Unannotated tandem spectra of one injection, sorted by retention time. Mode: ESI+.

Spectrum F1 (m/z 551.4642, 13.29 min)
dominant (>60%): 551.4630
major (25-60%): 550.6266
minor (5-25%): 551.6265
trace (<5%): 550.4659,550.5446,551.3580

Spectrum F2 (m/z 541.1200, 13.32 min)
dominant (>60%): 541.1194
minor (5-25%): 256.2630,337.1404
trace (<5%): 69.8931,127.1250,143.9039,167.1455,179.9476,240.7242,244.8445,269.0527,283.2831,284.2882,311.2948,356.6772,372.0537,391.4776,538.8696

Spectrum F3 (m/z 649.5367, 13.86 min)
dominant (>60%): 649.5357
major (25-60%): 283.2622,284.2656

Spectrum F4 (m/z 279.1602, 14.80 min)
dominant (>60%): 149.0228
major (25-60%): 219.1008,233.1173,279.1624
minor (5-25%): 83.9825,147.8389,201.0899,237.1256,246.2715,257.0605,261.1112

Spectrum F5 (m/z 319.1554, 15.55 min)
dominant (>60%): 319.1533
major (25-60%): 301.1418
minor (5-25%): 159.0803,170.9816,215.1042,227.1055,229.1231,231.1365,241.1210,241.2204,245.1149,245.1516,255.1369,259.1313,273.1466,275.1599,280.2359,301.1059

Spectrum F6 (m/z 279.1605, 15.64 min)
dominant (>60%): 149.0226
major (25-60%): 191.1059,219.1007,224.9405,233.1159,261.1122,279.1612
minor (5-25%): 154.1830,172.9489,275.8047

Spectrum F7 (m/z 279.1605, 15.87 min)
dominant (>60%): 149.0226,191.1060,233.1167,261.1114,279.1622
major (25-60%): 66.8802,147.0793,167.0332,173.0955,177.0904,184.8872,191.0709,201.0901,219.1006,219.1375,233.1516,243.1367,261.1480

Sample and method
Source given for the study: environmental samples
Acquired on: Q Exactive
Material: deep seawater dissolved organic matter
Setting: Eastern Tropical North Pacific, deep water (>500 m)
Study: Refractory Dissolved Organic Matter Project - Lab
